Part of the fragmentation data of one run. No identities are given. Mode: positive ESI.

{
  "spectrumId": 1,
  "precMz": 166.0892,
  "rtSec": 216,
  "mass_to_charge": [96.0870,103.0597,106.0690,120.9812,134.0663,135.0658,138.9927,150.0582,151.0662,166.0918],
  "relInt": [74,71,89,113,409,188,105,999,949,105]
}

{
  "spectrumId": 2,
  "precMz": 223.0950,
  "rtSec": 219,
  "mass_to_charge": [109.0729,120.0605,137.0623,145.0648,148.1126,150.0978,182.1281,194.0773,195.0878,201.0616],
  "relInt": [452,325,298,357,289,999,280,398,656,285]
}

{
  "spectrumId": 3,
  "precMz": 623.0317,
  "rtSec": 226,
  "mass_to_charge": [331.9536,393.9703,413.9763,415.9716,455.9864,475.9926,477.9884,540.0053,558.0164,623.0309],
  "relInt": [111,227,138,135,212,217,382,999,322,957]
}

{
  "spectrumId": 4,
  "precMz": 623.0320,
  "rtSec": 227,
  "mass_to_charge": [393.9699,413.9758,415.9720,455.9850,475.9919,477.9883,540.0056,541.0084,558.0160,623.0320],
  "relInt": [227,148,153,213,237,395,999,116,351,921]
}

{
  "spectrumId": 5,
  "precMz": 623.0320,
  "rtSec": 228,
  "mass_to_charge": [393.9698,413.9749,415.9713,455.9857,475.9924,477.9886,540.0052,541.0062,558.0160,623.0310],
  "relInt": [224,150,145,207,233,383,999,133,346,889]
}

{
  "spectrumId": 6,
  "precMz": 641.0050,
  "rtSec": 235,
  "mass_to_charge": [119.0741,184.0834,212.9256,239.1711,498.7336,540.0045,582.0015,602.0233,603.0259,641.0125],
  "relInt": [62,40,60,41,47,56,70,999,105,131]
}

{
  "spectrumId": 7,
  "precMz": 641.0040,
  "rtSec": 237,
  "mass_to_charge": [149.0981,183.9988,186.1086,341.1949,393.9633,602.0267,603.0251,604.0408,617.9775,640.9988],
  "relInt": [60,65,63,72,93,999,171,106,66,136]
}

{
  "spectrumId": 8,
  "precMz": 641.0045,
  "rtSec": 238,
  "mass_to_charge": [213.1321,518.0107,562.0140,582.0128,601.9537,602.0215,603.0261,622.0579,638.2591,640.9995],
  "relInt": [65,74,69,78,70,999,110,65,71,188]
}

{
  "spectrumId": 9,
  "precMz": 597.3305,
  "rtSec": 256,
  "mass_to_charge": [225.0813,243.0888,261.1014,262.1073,263.1104,279.1151,411.2063,412.2055,429.2156,430.2217],
  "relInt": [66,120,999,125,59,46,397,94,114,53]
}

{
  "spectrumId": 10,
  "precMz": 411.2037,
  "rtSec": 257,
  "mass_to_charge": [189.0836,201.0772,207.0920,219.0906,225.0820,231.1024,243.0879,261.0997,262.1034,279.1133],
  "relInt": [91,57,139,75,103,63,148,999,138,78]
}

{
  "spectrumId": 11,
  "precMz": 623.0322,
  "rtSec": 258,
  "mass_to_charge": [393.9712,413.9754,415.9723,455.9869,475.9926,477.9890,540.0049,541.0087,558.0169,623.0322],
  "relInt": [216,152,149,204,221,375,999,117,361,985]
}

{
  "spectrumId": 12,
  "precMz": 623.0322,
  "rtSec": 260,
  "mass_to_charge": [393.9691,413.9756,415.9718,455.9877,475.9917,477.9892,540.0054,541.0095,558.0155,623.0323],
  "relInt": [240,155,139,195,214,376,999,116,341,988]
}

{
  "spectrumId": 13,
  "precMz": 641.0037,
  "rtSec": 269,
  "mass_to_charge": [169.1320,242.9430,326.2050,367.1209,425.1903,436.9761,582.0129,601.9455,602.0225,603.0278],
  "relInt": [77,78,85,91,77,75,166,82,999,87]
}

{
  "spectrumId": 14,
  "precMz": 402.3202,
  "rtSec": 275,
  "mass_to_charge": [97.1058,135.1227,144.1064,149.1362,205.1966,223.2050,269.1709,298.0076,325.2354,402.3189],
  "relInt": [86,90,116,63,183,217,117,63,484,999]
}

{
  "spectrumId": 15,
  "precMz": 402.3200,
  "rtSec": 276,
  "mass_to_charge": [97.1090,111.1214,144.1055,149.1373,205.1956,223.2056,241.2155,325.2354,326.2350,402.3183],
  "relInt": [48,63,111,78,175,300,60,302,79,999]
}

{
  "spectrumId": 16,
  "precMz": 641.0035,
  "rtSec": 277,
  "mass_to_charge": [262.1370,293.1334,366.0075,371.9837,428.2366,492.5413,582.0063,602.0244,603.0218,640.9945],
  "relInt": [77,83,82,76,88,83,165,999,183,252]
}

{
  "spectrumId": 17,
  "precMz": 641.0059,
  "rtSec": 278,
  "mass_to_charge": [177.0564,224.9086,319.9958,335.1700,355.9962,582.0192,602.0316,603.0204,622.0262,641.0080],
  "relInt": [88,91,99,131,91,101,999,138,115,216]
}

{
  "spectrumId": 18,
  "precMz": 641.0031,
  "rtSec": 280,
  "mass_to_charge": [280.9832,393.9726,407.2393,540.0022,582.0204,601.9269,602.0242,603.0377,622.0245,640.9993],
  "relInt": [63,60,64,111,131,66,999,116,73,150]
}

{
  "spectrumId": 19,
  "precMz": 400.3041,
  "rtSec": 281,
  "mass_to_charge": [109.1077,111.1241,137.1342,144.1050,193.1993,194.2020,211.2073,212.2114,257.2182,400.3040],
  "relInt": [157,215,128,250,446,144,999,341,119,770]
}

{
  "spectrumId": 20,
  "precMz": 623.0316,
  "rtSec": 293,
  "mass_to_charge": [331.9547,393.9705,413.9763,415.9717,455.9874,475.9920,477.9892,540.0059,558.0165,623.0321],
  "relInt": [125,224,143,142,201,220,383,999,332,930]
}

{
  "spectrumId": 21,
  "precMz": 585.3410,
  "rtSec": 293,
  "mass_to_charge": [202.1094,213.1633,216.1240,217.1282,242.1394,371.2203,475.9728,558.0103,559.0149,585.3376],
  "relInt": [106,72,999,141,102,198,87,350,112,141]
}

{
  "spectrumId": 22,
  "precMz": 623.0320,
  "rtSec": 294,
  "mass_to_charge": [331.9531,393.9702,413.9758,415.9719,455.9863,475.9931,477.9887,540.0070,558.0171,623.0329],
  "relInt": [124,203,149,132,218,217,385,999,319,942]
}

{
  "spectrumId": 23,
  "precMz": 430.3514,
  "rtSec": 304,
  "mass_to_charge": [97.1070,111.1258,144.1074,171.0665,233.2224,251.2372,297.2024,353.2699,354.2761,430.3510],
  "relInt": [47,46,168,59,56,162,73,426,63,999]
}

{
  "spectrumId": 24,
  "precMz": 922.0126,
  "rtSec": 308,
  "mass_to_charge": [177.0618,199.0296,244.8979,270.1161,449.1241,453.1893,677.9622,722.0380,789.9958,922.0143],
  "relInt": [37,37,41,54,44,103,41,41,93,999]
}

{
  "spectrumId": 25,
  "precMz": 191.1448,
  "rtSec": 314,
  "mass_to_charge": [103.0602,107.0544,108.0592,121.0699,122.0766,133.0716,135.0864,136.0887,149.0984],
  "relInt": [88,999,57,353,24,21,132,29,76]
}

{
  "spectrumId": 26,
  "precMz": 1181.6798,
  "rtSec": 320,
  "mass_to_charge": [342.1794,427.2324,428.2347,512.2857,513.2898,524.2805,583.3251,668.3712,671.3528,755.4501],
  "relInt": [205,999,393,529,200,143,269,278,166,175]
}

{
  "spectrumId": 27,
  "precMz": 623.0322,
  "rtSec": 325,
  "mass_to_charge": [393.9699,413.9750,415.9704,455.9858,475.9932,477.9879,540.0049,541.0081,558.0161,623.0313],
  "relInt": [225,168,134,209,213,394,999,121,339,980]
}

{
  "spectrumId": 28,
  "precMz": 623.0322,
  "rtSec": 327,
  "mass_to_charge": [331.9536,393.9700,413.9753,415.9717,455.9858,475.9936,477.9886,540.0052,558.0161,623.0315],
  "relInt": [134,229,126,140,204,236,393,999,330,903]
}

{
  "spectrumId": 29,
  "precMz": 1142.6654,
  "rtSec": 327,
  "mass_to_charge": [303.1701,388.2224,389.2257,427.2328,485.2749,511.3219,512.2867,583.3234,632.3430,668.3734],
  "relInt": [208,999,273,374,288,205,720,280,269,260]
}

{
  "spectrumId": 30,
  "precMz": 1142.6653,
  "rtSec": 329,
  "mass_to_charge": [303.1698,388.2227,424.2549,427.2319,485.2737,512.2874,513.2905,583.3239,632.3412,668.3719],
  "relInt": [214,999,219,493,268,912,216,311,245,250]
}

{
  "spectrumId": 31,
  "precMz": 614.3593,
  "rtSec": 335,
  "mass_to_charge": [120.0840,245.1310,268.1668,303.1711,337.2740,339.1982,342.1821,427.2353,512.2858,583.3267],
  "relInt": [907,451,790,999,293,464,388,391,445,517]
}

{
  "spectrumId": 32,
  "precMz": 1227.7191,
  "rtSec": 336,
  "mass_to_charge": [388.2198,389.2284,427.2307,485.2727,512.2844,513.3138,583.3157,632.3403,668.3845,1056.5967],
  "relInt": [999,151,276,211,764,180,277,342,238,204]
}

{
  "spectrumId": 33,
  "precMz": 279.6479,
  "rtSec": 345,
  "mass_to_charge": [104.1142,125.0026,181.0271,184.0754,190.9671,216.9795,228.9802,240.1010,241.1027,258.0409],
  "relInt": [116,226,290,999,121,272,68,529,82,74]
}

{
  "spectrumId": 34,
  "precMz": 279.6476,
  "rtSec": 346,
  "mass_to_charge": [109.1071,110.1068,125.0027,181.0280,184.0762,196.0628,202.1081,216.9794,240.0981,258.0444],
  "relInt": [117,127,165,107,999,149,245,164,716,134]
}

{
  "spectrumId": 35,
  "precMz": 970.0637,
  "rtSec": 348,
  "mass_to_charge": [270.1472,355.1982,374.2332,440.2478,441.2473,653.3616,738.4196,739.4197,768.5015,769.5038],
  "relInt": [299,514,251,777,198,437,382,206,999,415]
}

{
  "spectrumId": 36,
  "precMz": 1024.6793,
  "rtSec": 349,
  "mass_to_charge": [354.2366,368.2541,439.2907,440.2950,453.3058,553.3342,652.4060,737.4536,794.4779,907.5696],
  "relInt": [447,304,999,294,380,753,465,633,279,241]
}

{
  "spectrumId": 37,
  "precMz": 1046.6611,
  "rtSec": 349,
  "mass_to_charge": [104.1120,169.1010,184.0752,484.2711,520.3349,521.3538,542.3204,543.3198,1039.4791,1046.6627],
  "relInt": [115,29,105,30,69,49,187,88,26,999]
}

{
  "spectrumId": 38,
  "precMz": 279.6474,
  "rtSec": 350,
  "mass_to_charge": [104.1126,112.9977,149.0171,167.0231,184.0759,190.9632,216.9821,228.9758,240.1013,246.9948],
  "relInt": [366,84,140,123,999,149,295,124,132,84]
}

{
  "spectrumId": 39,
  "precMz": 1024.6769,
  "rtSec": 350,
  "mass_to_charge": [104.1127,368.2540,439.2892,453.3059,454.3173,553.3307,652.4095,737.4633,738.4621,794.4767],
  "relInt": [366,999,600,859,446,715,777,934,469,490]
}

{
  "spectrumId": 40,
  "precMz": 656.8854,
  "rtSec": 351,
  "mass_to_charge": [120.0854,245.1284,268.1665,303.1684,388.2233,424.2578,427.2378,512.2806,583.3217,584.3408],
  "relInt": [999,221,210,874,607,358,316,554,853,280]
}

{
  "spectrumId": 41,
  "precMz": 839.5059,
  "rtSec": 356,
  "mass_to_charge": [270.1454,282.1817,355.1976,356.2025,395.2627,440.2510,541.3318,542.3379,653.3602,738.4098],
  "relInt": [271,341,741,200,293,618,999,311,272,295]
}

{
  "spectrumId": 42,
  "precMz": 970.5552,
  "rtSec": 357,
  "mass_to_charge": [270.1455,282.1782,355.1972,440.2506,441.2514,652.3691,653.3642,738.4109,769.4827,770.4874],
  "relInt": [141,190,468,753,160,136,372,255,999,480]
}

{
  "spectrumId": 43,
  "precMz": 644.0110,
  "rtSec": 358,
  "mass_to_charge": [152.0737,188.0953,221.0377,282.1879,283.0235,339.2872,540.3043,558.3198,559.3234,644.0075],
  "relInt": [216,287,99,81,79,999,111,169,118,375]
}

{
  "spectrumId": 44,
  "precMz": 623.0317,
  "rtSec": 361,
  "mass_to_charge": [393.9709,413.9771,415.9722,455.9866,475.9947,477.9892,540.0063,541.0104,558.0182,623.0333],
  "relInt": [218,127,132,175,217,358,999,121,312,965]
}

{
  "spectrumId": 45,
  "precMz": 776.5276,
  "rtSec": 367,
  "mass_to_charge": [184.0755,197.1322,199.1055,270.1431,339.2923,355.1950,356.1986,413.2643,475.2195,776.5234],
  "relInt": [573,126,98,198,109,388,145,120,148,999]
}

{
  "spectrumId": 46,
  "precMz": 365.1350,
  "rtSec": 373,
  "mass_to_charge": [97.0732,105.0441,173.1364,184.0724,191.0847,201.0831,270.9707,305.1922,347.1673,365.1377],
  "relInt": [61,52,42,103,44,40,44,42,45,999]
}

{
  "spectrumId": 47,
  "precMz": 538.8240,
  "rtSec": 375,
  "mass_to_charge": [289.1549,338.6909,381.2149,466.2697,520.8120,521.3170,529.8193,530.3209,530.8234,538.8241],
  "relInt": [25,27,29,24,54,37,262,171,47,999]
}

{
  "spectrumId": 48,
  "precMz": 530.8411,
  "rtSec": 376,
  "mass_to_charge": [118.1271,129.1071,184.1718,212.1656,213.1698,231.2075,269.1864,270.1910,340.2594,368.2552],
  "relInt": [357,117,307,980,126,154,999,143,242,362]
}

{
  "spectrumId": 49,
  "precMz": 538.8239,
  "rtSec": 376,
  "mass_to_charge": [289.1570,352.1945,381.2164,404.7300,520.8138,529.8198,530.3203,530.8247,536.6121,538.8235],
  "relInt": [49,29,40,29,53,271,160,60,48,999]
}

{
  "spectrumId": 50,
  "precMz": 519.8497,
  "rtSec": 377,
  "mass_to_charge": [184.0745,184.1727,212.1648,269.1854,270.1911,299.1699,340.2596,356.1935,368.2536,441.2765],
  "relInt": [891,199,679,999,180,241,259,214,466,181]
}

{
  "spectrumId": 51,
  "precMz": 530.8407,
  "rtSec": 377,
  "mass_to_charge": [118.1272,146.9864,184.1711,212.1638,242.1480,269.1849,270.1876,340.2631,368.2591,453.3037],
  "relInt": [261,141,375,600,136,999,141,179,279,147]
}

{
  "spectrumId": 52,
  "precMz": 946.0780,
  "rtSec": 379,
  "mass_to_charge": [355.1973,440.2495,653.3639,738.4166,754.4857,755.4852,768.4991,769.5007,770.5029,837.4871],
  "relInt": [266,410,297,394,293,160,999,473,141,150]
}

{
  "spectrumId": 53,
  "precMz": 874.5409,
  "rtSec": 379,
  "mass_to_charge": [296.1971,300.1555,399.2216,413.2396,498.2949,512.3085,608.3770,612.4069,626.4294,725.4168],
  "relInt": [440,395,533,533,999,932,543,782,420,781]
}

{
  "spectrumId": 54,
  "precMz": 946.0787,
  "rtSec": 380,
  "mass_to_charge": [355.1963,440.2497,653.3621,738.4155,739.4164,754.4833,755.4841,756.4886,768.4981,851.4999],
  "relInt": [196,343,267,362,145,999,474,112,215,118]
}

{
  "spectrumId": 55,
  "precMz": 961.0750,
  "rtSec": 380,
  "mass_to_charge": [355.1969,440.2496,456.2461,653.3624,738.4142,754.4135,769.4848,770.4856,776.4665,777.4692],
  "relInt": [291,310,322,253,294,257,999,425,739,392]
}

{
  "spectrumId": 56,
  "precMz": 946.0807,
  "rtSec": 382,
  "mass_to_charge": [355.1973,440.2482,653.3592,738.4148,739.4199,754.4823,755.4857,768.4969,769.4846,851.5000],
  "relInt": [221,370,258,320,131,999,366,251,221,145]
}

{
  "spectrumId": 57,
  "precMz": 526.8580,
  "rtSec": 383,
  "mass_to_charge": [118.1268,198.1856,226.1805,283.2005,284.2046,299.1722,356.1912,382.2679,384.2231,467.3207],
  "relInt": [177,534,914,999,178,345,277,330,167,166]
}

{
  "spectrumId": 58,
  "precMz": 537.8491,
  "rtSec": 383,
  "mass_to_charge": [118.1267,184.0752,198.1872,199.1874,226.1811,283.2001,284.2043,354.2721,356.1917,382.2690],
  "relInt": [378,234,782,160,999,824,272,190,152,146]
}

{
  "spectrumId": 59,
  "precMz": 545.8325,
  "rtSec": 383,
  "mass_to_charge": [137.0515,184.0719,339.2857,341.3059,345.7021,443.2543,459.2402,536.8251,537.3386,545.8304],
  "relInt": [91,111,157,85,85,135,93,212,103,999]
}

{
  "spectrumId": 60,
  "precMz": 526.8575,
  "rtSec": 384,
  "mass_to_charge": [155.0138,173.0220,198.1867,226.1793,271.1760,283.2021,299.1718,341.3032,342.3058,354.2986],
  "relInt": [312,101,156,456,96,321,162,999,216,187]
}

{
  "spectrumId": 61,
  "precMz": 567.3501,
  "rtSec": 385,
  "mass_to_charge": [101.0754,128.0735,214.1569,242.1510,256.1291,257.1320,369.2135,370.2101,564.6462,565.6439],
  "relInt": [161,178,59,47,999,204,225,55,71,75]
}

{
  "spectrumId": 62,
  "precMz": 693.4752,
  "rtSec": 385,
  "mass_to_charge": [183.1450,184.0785,185.0832,206.1921,228.8690,308.2069,339.2299,486.2854,649.0287,693.4772],
  "relInt": [12,105,33,11,12,11,14,12,11,999]
}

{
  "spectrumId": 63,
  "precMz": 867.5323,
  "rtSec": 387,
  "mass_to_charge": [256.1310,296.1952,355.1970,381.2469,440.2504,441.2512,442.2640,626.4242,627.4249,667.3821],
  "relInt": [231,222,603,219,999,284,192,685,273,418]
}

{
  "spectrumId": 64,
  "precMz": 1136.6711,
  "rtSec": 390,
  "mass_to_charge": [355.1976,440.2495,441.2542,568.3087,653.3619,654.3647,738.4149,739.4189,851.5020,1136.6748],
  "relInt": [454,999,272,144,703,215,973,376,280,131]
}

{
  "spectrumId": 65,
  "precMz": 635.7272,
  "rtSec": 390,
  "mass_to_charge": [197.1299,199.1094,270.1451,282.1813,299.1708,319.2243,355.1974,356.2001,384.2238,440.2494],
  "relInt": [200,594,999,492,301,188,907,183,215,336]
}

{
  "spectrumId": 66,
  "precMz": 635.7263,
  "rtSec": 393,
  "mass_to_charge": [197.1295,199.1092,270.1452,282.1811,299.1709,355.1969,356.2016,384.2236,395.2639,440.2487],
  "relInt": [212,604,951,635,335,999,224,222,152,399]
}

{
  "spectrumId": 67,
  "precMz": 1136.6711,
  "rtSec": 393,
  "mass_to_charge": [355.1970,440.2489,441.2519,568.3082,653.3612,654.3664,738.4153,739.4197,851.5000,1136.6750],
  "relInt": [472,999,247,160,680,246,900,365,247,116]
}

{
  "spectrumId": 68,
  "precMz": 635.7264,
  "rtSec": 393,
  "mass_to_charge": [197.1307,199.1097,270.1447,282.1808,299.1708,355.1971,356.2009,384.2229,395.2654,440.2489],
  "relInt": [254,639,999,688,320,938,190,176,146,322]
}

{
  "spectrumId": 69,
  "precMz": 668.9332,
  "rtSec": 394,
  "mass_to_charge": [212.1653,269.1859,299.1713,340.2586,356.1924,368.2527,369.2561,453.3054,454.3095,469.2754],
  "relInt": [335,749,293,354,164,999,242,656,173,181]
}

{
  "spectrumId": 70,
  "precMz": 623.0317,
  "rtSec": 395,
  "mass_to_charge": [331.9557,393.9701,413.9767,415.9724,455.9867,475.9929,477.9890,540.0063,558.0164,623.0317],
  "relInt": [104,211,124,125,202,221,336,982,326,999]
}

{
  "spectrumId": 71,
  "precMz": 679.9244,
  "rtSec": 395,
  "mass_to_charge": [118.1267,129.1067,184.1713,212.1661,269.1865,340.2601,368.2535,369.2552,453.3070,608.3683],
  "relInt": [168,131,133,430,858,393,999,225,485,155]
}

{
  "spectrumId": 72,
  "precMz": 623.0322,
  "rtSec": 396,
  "mass_to_charge": [393.9705,413.9754,415.9718,455.9871,475.9936,477.9895,540.0060,541.0070,558.0182,623.0325],
  "relInt": [188,127,115,165,207,366,973,116,321,999]
}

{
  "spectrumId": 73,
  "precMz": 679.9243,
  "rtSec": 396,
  "mass_to_charge": [118.1268,184.0751,212.1648,231.2095,269.1844,340.2559,368.2531,369.2564,453.3095,608.3641],
  "relInt": [252,883,622,184,999,341,945,273,340,234]
}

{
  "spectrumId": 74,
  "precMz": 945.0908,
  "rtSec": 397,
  "mass_to_charge": [282.1806,355.1982,440.2499,653.3621,738.4156,739.4191,768.4991,769.4996,770.5029,851.5027],
  "relInt": [103,164,302,201,276,117,999,576,154,95]
}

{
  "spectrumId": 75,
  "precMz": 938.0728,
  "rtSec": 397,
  "mass_to_charge": [282.1817,355.1965,381.2511,440.2498,653.3650,738.4163,739.4175,755.4674,756.4689,769.4858],
  "relInt": [191,357,179,464,321,245,151,999,318,215]
}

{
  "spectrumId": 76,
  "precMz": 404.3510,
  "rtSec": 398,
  "mass_to_charge": [131.0535,137.0626,145.0704,149.0629,151.0789,159.0839,163.0786,177.0939,387.3209,404.3473],
  "relInt": [317,149,297,999,484,188,570,313,150,233]
}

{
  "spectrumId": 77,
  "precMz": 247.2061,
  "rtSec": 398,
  "mass_to_charge": [103.0615,107.0541,108.0575,121.0678,124.0911,135.0834,136.0866,149.1003,163.1140,164.1180],
  "relInt": [31,999,120,85,220,640,95,37,319,37]
}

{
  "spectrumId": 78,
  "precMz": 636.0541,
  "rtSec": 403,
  "mass_to_charge": [197.1301,199.1090,270.1452,282.1812,299.1715,355.1969,356.2000,384.2230,395.2629,440.2489],
  "relInt": [251,579,939,718,354,999,193,205,211,386]
}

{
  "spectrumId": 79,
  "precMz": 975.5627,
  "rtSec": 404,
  "mass_to_charge": [355.1971,440.2525,653.3608,738.4139,769.4817,791.4661,792.4715,807.4407,972.5534,975.5659],
  "relInt": [128,188,142,187,155,440,245,100,101,999]
}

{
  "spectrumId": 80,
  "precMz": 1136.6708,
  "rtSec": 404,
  "mass_to_charge": [355.1994,356.2042,440.2494,441.2553,568.3062,653.3610,654.3684,738.4153,739.4224,851.5027],
  "relInt": [439,148,999,187,132,435,283,811,283,258]
}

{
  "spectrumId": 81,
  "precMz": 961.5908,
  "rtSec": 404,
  "mass_to_charge": [355.1977,440.2496,653.3632,738.4142,739.4189,769.4829,782.5145,791.4661,792.4667,851.5015],
  "relInt": [240,377,257,392,136,244,158,999,350,169]
}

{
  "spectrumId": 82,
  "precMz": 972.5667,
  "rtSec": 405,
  "mass_to_charge": [355.1934,440.2500,653.3634,738.4159,739.4167,790.4758,791.4609,792.4633,804.4974,851.5045],
  "relInt": [506,707,568,449,374,385,939,436,999,444]
}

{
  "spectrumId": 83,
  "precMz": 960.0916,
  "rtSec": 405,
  "mass_to_charge": [355.1989,440.2469,653.3627,738.4171,768.4965,769.4861,782.5139,783.5114,791.4655,792.4681],
  "relInt": [572,902,560,618,372,474,786,763,999,372]
}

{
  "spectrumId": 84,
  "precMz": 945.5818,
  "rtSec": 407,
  "mass_to_charge": [282.1800,355.1977,395.2652,440.2493,653.3646,738.4140,739.4167,769.4850,770.4835,771.4875],
  "relInt": [96,204,129,321,197,310,116,999,426,101]
}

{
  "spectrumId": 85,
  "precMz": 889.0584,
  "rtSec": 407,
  "mass_to_charge": [300.1546,381.2484,413.2377,512.3067,513.3135,612.4079,622.0259,622.3934,739.4387,853.5555],
  "relInt": [448,297,541,999,262,487,233,220,254,235]
}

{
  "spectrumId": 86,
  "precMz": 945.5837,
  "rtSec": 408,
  "mass_to_charge": [282.1813,355.1962,395.2643,440.2495,653.3624,738.4147,739.4196,769.4823,770.4846,771.4896],
  "relInt": [99,164,94,281,240,308,129,999,460,112]
}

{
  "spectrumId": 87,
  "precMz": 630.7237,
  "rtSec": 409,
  "mass_to_charge": [197.1294,199.1094,270.1458,282.1816,283.1848,299.1711,355.1984,384.2214,395.2632,440.2466],
  "relInt": [401,804,999,720,232,294,622,226,222,235]
}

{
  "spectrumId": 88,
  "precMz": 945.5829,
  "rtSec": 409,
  "mass_to_charge": [282.1804,355.1968,395.2649,440.2498,653.3618,738.4161,739.4202,769.4841,770.4879,771.4888],
  "relInt": [150,258,125,364,275,336,129,999,427,118]
}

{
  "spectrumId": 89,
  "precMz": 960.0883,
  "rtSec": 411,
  "mass_to_charge": [369.2158,440.2491,454.2680,653.3609,667.3752,752.4251,769.4825,770.4910,771.4913,783.4980],
  "relInt": [205,219,375,180,241,317,999,380,188,304]
}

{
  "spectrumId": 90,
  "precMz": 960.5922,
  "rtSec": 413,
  "mass_to_charge": [355.1994,440.2472,652.3654,653.3643,738.4189,769.4849,770.4994,783.4951,784.4988,791.4638],
  "relInt": [631,738,327,713,616,972,380,999,429,488]
}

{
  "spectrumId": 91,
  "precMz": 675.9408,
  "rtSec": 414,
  "mass_to_charge": [184.0757,212.1647,283.2021,284.2040,299.1693,382.2679,383.2732,467.3221,468.3272,469.2783],
  "relInt": [999,308,716,168,127,704,128,405,148,133]
}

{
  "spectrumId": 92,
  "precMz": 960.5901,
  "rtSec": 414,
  "mass_to_charge": [282.1803,355.1972,440.2537,653.3579,654.3647,738.4161,769.4902,783.4979,784.5010,785.4987],
  "relInt": [185,307,284,333,171,357,178,999,466,161]
}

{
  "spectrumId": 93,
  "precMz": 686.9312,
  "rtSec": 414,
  "mass_to_charge": [143.1265,184.0739,185.0782,212.1666,283.2013,284.2035,285.3272,382.2710,384.2786,467.3112],
  "relInt": [125,999,110,364,477,185,121,290,104,213]
}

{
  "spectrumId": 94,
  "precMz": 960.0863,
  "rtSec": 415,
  "mass_to_charge": [282.1798,355.1939,440.2500,653.3645,738.4172,769.4871,770.4869,783.5001,784.5035,851.4971],
  "relInt": [176,256,521,345,419,418,176,999,364,169]
}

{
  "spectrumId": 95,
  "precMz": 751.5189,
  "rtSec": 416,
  "mass_to_charge": [145.1056,168.9667,177.1636,184.0783,260.0421,335.2220,355.1956,649.2886,734.6310,751.5185],
  "relInt": [30,21,19,41,22,19,23,19,29,999]
}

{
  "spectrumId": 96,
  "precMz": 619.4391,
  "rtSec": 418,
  "mass_to_charge": [331.9520,393.9699,413.9808,415.9710,455.9868,475.9915,477.9885,540.0055,558.0179,619.4380],
  "relInt": [75,195,119,104,147,171,330,852,286,999]
}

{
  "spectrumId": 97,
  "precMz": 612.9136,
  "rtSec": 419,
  "mass_to_charge": [212.1658,269.1869,270.2176,299.1713,340.2582,356.1936,368.2533,369.2569,453.3058,568.3821],
  "relInt": [551,999,216,230,243,206,806,207,373,386]
}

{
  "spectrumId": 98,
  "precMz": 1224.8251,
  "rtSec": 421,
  "mass_to_charge": [453.3077,454.3132,567.3493,666.4252,751.4703,752.4866,808.5079,809.4998,921.5884,922.5693],
  "relInt": [999,368,392,538,696,401,304,339,408,313]
}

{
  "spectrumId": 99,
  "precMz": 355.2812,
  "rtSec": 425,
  "mass_to_charge": [97.1107,189.0977,230.1413,292.2609,303.1867,336.3330,336.3583,338.3914,339.3720,355.2816],
  "relInt": [30,27,25,26,28,27,32,36,24,999]
}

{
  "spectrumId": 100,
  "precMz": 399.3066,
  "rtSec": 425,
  "mass_to_charge": [142.1373,144.0850,184.0767,201.9651,215.1459,311.2901,338.3369,352.3846,380.3868,399.3081],
  "relInt": [44,52,75,47,47,114,48,52,41,999]
}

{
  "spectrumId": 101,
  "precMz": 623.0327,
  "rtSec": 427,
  "mass_to_charge": [331.9532,393.9703,413.9760,415.9711,455.9871,475.9924,477.9887,540.0060,558.0166,623.0324],
  "relInt": [121,212,130,159,238,247,386,999,339,895]
}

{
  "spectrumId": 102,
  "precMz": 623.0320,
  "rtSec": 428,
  "mass_to_charge": [393.9702,413.9763,415.9708,455.9886,475.9932,477.9896,540.0063,541.0079,558.0173,623.0334],
  "relInt": [225,144,127,200,270,405,999,132,335,890]
}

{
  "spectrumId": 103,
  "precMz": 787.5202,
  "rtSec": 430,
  "mass_to_charge": [107.0889,109.1058,123.1214,127.1164,128.1202,133.1049,151.1147,169.1241,184.0752,187.1330],
  "relInt": [95,782,175,937,119,579,932,999,515,444]
}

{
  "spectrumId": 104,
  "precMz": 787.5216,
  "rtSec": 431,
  "mass_to_charge": [107.0903,109.1064,123.1192,127.1156,128.1193,133.1053,151.1142,169.1248,184.0753,187.1349],
  "relInt": [150,804,184,999,108,571,795,672,513,330]
}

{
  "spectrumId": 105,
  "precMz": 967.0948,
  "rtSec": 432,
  "mass_to_charge": [282.1822,355.1983,468.2815,681.3948,766.4468,767.4541,769.4832,770.4868,771.4880,879.5259],
  "relInt": [169,185,112,192,284,118,999,362,109,134]
}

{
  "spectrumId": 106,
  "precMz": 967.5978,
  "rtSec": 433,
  "mass_to_charge": [282.1803,355.1980,395.2634,468.2787,681.3956,766.4497,767.4508,769.4817,770.4900,771.4858],
  "relInt": [185,266,105,199,250,307,172,999,427,130]
}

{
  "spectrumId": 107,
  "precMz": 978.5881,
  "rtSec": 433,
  "mass_to_charge": [355.2005,368.2511,467.3231,524.3389,637.4281,681.3964,766.4414,769.4833,791.4609,792.4726],
  "relInt": [337,215,318,349,394,225,422,186,999,299]
}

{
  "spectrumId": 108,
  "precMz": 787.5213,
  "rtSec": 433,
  "mass_to_charge": [109.1049,123.1211,127.0794,127.1152,133.1044,151.1150,169.1261,170.1274,184.0746,187.1334],
  "relInt": [271,146,63,316,294,296,645,71,999,215]
}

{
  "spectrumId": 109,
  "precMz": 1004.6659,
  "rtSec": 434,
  "mass_to_charge": [146.9856,204.0633,204.0909,223.1599,327.0993,339.1975,465.2997,758.5125,759.5082,1004.6668],
  "relInt": [34,33,36,30,32,32,32,95,46,999]
}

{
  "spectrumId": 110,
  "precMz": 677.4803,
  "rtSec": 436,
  "mass_to_charge": [183.1143,184.0740,185.0759,206.1876,208.1442,268.1649,292.2152,578.5118,677.4787],
  "relInt": [13,485,37,12,12,11,12,10,999]
}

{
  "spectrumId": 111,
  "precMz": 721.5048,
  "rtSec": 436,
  "mass_to_charge": [95.0911,135.1204,177.1266,177.1640,184.0751,185.0830,318.1544,337.2674,664.4734,721.5092],
  "relInt": [30,29,29,34,613,39,26,103,42,999]
}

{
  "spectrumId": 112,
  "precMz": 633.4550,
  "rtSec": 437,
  "mass_to_charge": [124.1136,157.0758,183.1456,184.0718,221.1173,270.1439,284.0994,568.3408,599.5399,633.4548],
  "relInt": [11,9,7,37,10,8,7,6,6,999]
}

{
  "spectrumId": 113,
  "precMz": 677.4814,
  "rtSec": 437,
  "mass_to_charge": [109.1089,184.0759,185.0739,192.1718,351.2365,477.2619,495.4069,496.4152,515.4827,677.4830],
  "relInt": [19,619,49,18,17,23,100,24,20,999]
}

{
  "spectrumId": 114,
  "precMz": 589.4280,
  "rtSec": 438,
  "mass_to_charge": [125.0021,133.0718,187.0958,206.1211,284.3356,316.2035,334.2165,411.3656,558.0006,589.4293],
  "relInt": [6,6,6,6,6,6,9,7,8,999]
}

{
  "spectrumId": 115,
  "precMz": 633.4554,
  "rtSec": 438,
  "mass_to_charge": [184.0757,184.1706,212.1676,269.1863,299.1688,340.2588,368.2553,453.3170,568.3770,633.4539],
  "relInt": [77,76,313,465,71,86,176,71,66,999]
}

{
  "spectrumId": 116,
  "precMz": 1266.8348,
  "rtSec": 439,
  "mass_to_charge": [368.2540,453.3064,567.3492,666.4182,667.4199,751.4695,752.4731,808.4933,921.5801,922.5801],
  "relInt": [274,816,428,642,263,999,415,403,491,284]
}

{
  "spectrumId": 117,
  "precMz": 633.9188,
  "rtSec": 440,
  "mass_to_charge": [184.1720,212.1648,269.1862,270.2191,340.2591,346.2560,356.1936,368.2534,453.3073,568.3787],
  "relInt": [222,667,999,266,359,216,254,967,345,318]
}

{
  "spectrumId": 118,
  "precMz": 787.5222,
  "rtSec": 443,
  "mass_to_charge": [107.0900,109.1055,127.1154,133.1047,151.1150,169.1258,184.0750,187.1351,599.5065,603.5276],
  "relInt": [47,236,391,138,366,151,999,248,55,69]
}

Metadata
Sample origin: Trachymyrmex septentrionalis
Mass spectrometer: impact
Sample: extract: dichloromethane-methanol 2:1; treatment: Trichoderma sp. JKS1921; material: ant
Data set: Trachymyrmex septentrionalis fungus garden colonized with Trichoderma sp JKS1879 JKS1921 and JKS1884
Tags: Fungus garden, Trichoderma
